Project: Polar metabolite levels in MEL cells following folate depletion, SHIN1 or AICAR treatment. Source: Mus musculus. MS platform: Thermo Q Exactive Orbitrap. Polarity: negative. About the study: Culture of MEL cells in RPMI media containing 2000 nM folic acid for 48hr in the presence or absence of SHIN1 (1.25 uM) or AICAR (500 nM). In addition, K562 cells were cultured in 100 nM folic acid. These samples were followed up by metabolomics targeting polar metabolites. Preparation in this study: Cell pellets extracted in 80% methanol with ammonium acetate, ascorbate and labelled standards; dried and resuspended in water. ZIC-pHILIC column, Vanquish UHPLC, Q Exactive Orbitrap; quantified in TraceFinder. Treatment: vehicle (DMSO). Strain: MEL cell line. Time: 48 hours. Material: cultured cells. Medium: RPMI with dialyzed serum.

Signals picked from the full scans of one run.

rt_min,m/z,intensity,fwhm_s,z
3.00,233.030,1.7e5,39,-
3.00,81.046,1.3e5,11,-
3.00,166.051,9.7e4,26,-
3.03,98.996,9.0e5,14,-
3.03,335.025,4.4e5,10,-
3.03,304.067,3.9e5,26,1
3.03,213.051,3.4e5,30,-
3.03,72.009,1.3e5,20,-
3.03,268.046,8.2e4,89,-
3.03,345.094,7.4e4,39,-
3.03,337.077,7.0e4,33,-
3.05,309.009,8.9e5,13,1
3.05,123.056,5.7e5,16,-
3.05,83.014,4.6e5,14,-
3.05,515.051,2.7e5,10,-
3.05,241.012,2.0e5,11,-
3.05,189.051,1.7e5,17,-
3.05,268.031,1.5e5,13,-
3.05,197.006,1.5e5,11,-
3.05,100.012,1.2e5,11,-
3.05,546.090,9.8e4,13,-
3.05,387.037,8.2e4,10,-
3.05,500.085,8.1e4,11,-
3.05,181.025,6.8e4,46,-
3.05,308.041,6.1e4,13,-
3.08,287.040,6.7e5,29,1
3.08,396.078,4.1e5,11,1
3.08,291.035,3.6e5,21,1
3.08,861.121,2.8e5,9,1
3.08,379.052,2.3e5,13,-
3.08,308.012,2.2e5,13,-
3.08,289.018,2.0e5,17,-
3.08,230.035,1.9e5,11,-
3.08,236.004,1.8e5,14,-
3.08,96.009,1.7e5,19,-
3.08,860.125,1.3e5,9,-
3.08,243.008,9.9e4,11,-
3.08,607.095,6.9e4,9,-
3.08,511.100,6.4e4,10,-
3.10,231.031,8.6e5,11,1
3.10,405.048,8.0e5,13,1
3.10,386.073,3.3e5,24,1
3.10,397.062,2.7e5,14,-
3.10,581.117,2.7e5,13,1
3.10,386.986,2.5e5,16,-
3.10,364.052,2.2e5,14,-
3.10,380.083,1.5e5,11,-
3.10,183.030,1.3e5,16,-
3.10,348.057,9.9e4,20,-
3.10,375.057,9.4e4,42,-
3.10,580.120,9.2e4,10,-
3.10,437.074,7.7e4,7,-
3.10,385.990,7.5e4,7,-
3.10,475.089,7.4e4,9,-
3.10,501.069,6.4e4,11,-
3.10,179.046,6.4e4,53,-
3.10,514.054,6.2e4,6,-
3.10,319.047,5.8e4,13,-
3.12,197.993,5.6e5,14,-
3.12,262.056,3.0e5,23,-
3.12,153.000,2.7e5,16,-
3.12,404.052,2.1e5,11,-
3.12,259.009,1.7e5,21,-
3.12,232.924,8.6e4,13,-
3.12,129.024,6.4e4,13,-
3.12,390.085,5.8e4,23,-
3.15,142.051,2.6e5,21,-
3.15,435.058,1.6e5,14,-
3.15,119.012,1.6e5,16,-
3.15,218.067,1.3e5,19,-
3.15,476.084,6.7e4,9,-
3.17,473.074,2.1e5,14,-
3.17,443.094,1.9e5,23,-
3.17,105.936,8.5e4,50,-
3.17,270.025,8.4e4,40,-
3.17,435.094,8.2e4,26,-
3.17,90.971,7.6e4,27,-
3.17,248.041,6.5e4,29,-
3.20,377.053,7.5e5,16,1
3.20,161.045,3.8e5,19,-
3.20,159.041,2.7e5,10,-
3.20,376.057,1.9e5,14,-
3.20,325.067,1.7e5,23,-
3.20,130.014,1.6e5,26,-
3.20,404.100,1.1e5,11,-
3.20,116.051,1.1e5,13,-
3.20,448.090,7.4e4,14,-
3.22,364.088,5.6e5,42,-
3.22,95.025,2.1e5,16,-
3.22,271.009,1.7e5,17,-
3.22,300.036,1.3e5,69,-
3.22,292.067,1.1e5,30,-
3.22,577.105,8.5e4,21,-
3.22,454.083,7.7e4,14,-
3.22,127.015,7.4e4,26,-
3.24,82.030,2.2e5,30,-
3.24,139.051,2.1e5,16,-
3.24,114.936,1.4e5,30,-
3.24,169.014,1.3e5,30,-
3.24,401.053,1.1e5,11,-
3.24,102.056,1.1e5,19,-
3.24,399.068,9.3e4,23,-
3.24,130.931,8.5e4,23,-
3.24,104.035,6.5e4,10,-
3.24,362.090,6.1e4,9,-
3.27,176.056,8.0e5,13,-
3.27,336.093,7.8e4,17,-
3.27,372.970,6.4e4,14,-
3.27,301.056,5.8e4,30,-
3.29,140.035,7.0e5,19,1
3.29,109.040,6.7e5,11,-
3.29,363.074,5.7e5,14,1
3.29,228.015,4.6e5,17,1
3.29,317.051,3.5e5,27,1
3.29,152.983,3.3e5,11,-
3.29,172.958,3.1e5,7,-
3.29,123.020,2.4e5,13,-
3.29,496.094,2.4e5,10,-
3.29,183.077,2.1e5,13,-
3.29,288.072,1.8e5,43,-
3.29,362.073,1.7e5,50,-
3.29,199.072,1.3e5,27,-
3.29,365.092,9.5e4,19,-
3.29,374.073,8.2e4,31,-
3.29,125.024,8.0e4,52,-
3.29,300.986,7.9e4,9,-
3.29,227.007,7.7e4,14,-
3.29,383.073,7.3e4,31,-
3.29,290.090,6.7e4,14,-
3.29,431.063,6.2e4,11,-
3.29,187.038,5.9e4,10,-
3.31,353.049,5.6e5,16,1
3.31,257.030,3.8e5,17,-
3.31,299.040,2.9e5,16,-
3.31,196.061,2.9e5,20,-
3.31,158.046,2.8e5,27,-
3.31,439.100,1.3e5,16,-
3.31,170.993,1.3e5,14,-
3.31,128.011,1.2e5,17,-
3.31,393.085,1.1e5,19,-
3.31,189.004,9.4e4,14,-
3.31,117.055,9.2e4,17,-
3.31,227.103,8.6e4,33,-
3.31,335.042,8.3e4,10,-
3.31,187.093,8.0e4,16,-
3.31,229.083,7.7e4,14,-
3.31,126.056,5.8e4,16,-
3.34,259.057,1.3e5,33,-
3.34,277.056,1.1e5,29,-
3.34,100.016,8.1e4,14,-
3.34,363.057,7.9e4,27,-
3.34,578.101,6.4e4,27,-
3.36,284.060,2.6e5,23,-
3.36,158.022,1.7e5,14,-
3.36,152.986,1.1e5,11,-
3.36,99.045,1.1e5,24,-
3.36,168.975,9.5e4,21,-
3.36,234.061,7.2e4,19,-
3.36,342.046,5.8e4,14,-
3.36,250.047,5.7e4,16,-
3.39,320.067,7.1e5,13,-
3.39,168.030,3.9e5,24,1
3.39,351.057,3.1e5,14,-
3.39,86.025,1.5e5,16,-
3.39,420.078,1.3e5,13,-
3.39,463.089,7.7e4,14,-
3.39,426.088,6.2e4,14,-
3.41,187.016,3.2e5,16,-
3.41,166.998,2.0e5,17,-
3.41,290.944,1.7e5,19,-
3.41,345.063,1.5e5,13,-
3.41,422.057,1.5e5,14,-
3.41,124.040,1.4e5,19,-
3.41,187.036,1.3e5,20,-
3.41,406.032,1.2e5,20,-
3.41,168.954,1.2e5,23,-
3.41,132.002,9.6e4,21,-
3.41,314.088,8.6e4,31,-
3.41,187.010,7.6e4,11,-
3.41,303.072,7.4e4,34,-
3.41,378.085,6.0e4,14,-
3.43,76.970,5.0e5,185,-
3.43,213.001,3.7e5,17,-
3.43,207.051,2.7e5,29,-
3.43,293.068,2.6e5,20,-
3.43,124.051,2.4e5,10,-
3.43,129.055,1.8e5,39,-
3.43,321.082,1.7e5,14,-
3.43,74.001,1.6e5,19,-
3.43,247.026,1.5e5,17,-
3.43,191.010,7.5e4,21,-
3.46,274.056,2.7e5,66,1
3.46,73.029,2.5e5,13,-
3.46,261.025,2.3e5,20,-
3.46,619.039,2.2e5,23,-
3.46,138.019,2.1e5,14,-
3.46,91.028,1.4e5,13,-
3.46,421.002,9.5e4,19,-
3.48,152.980,7.1e5,24,-
3.48,87.009,5.2e5,26,-
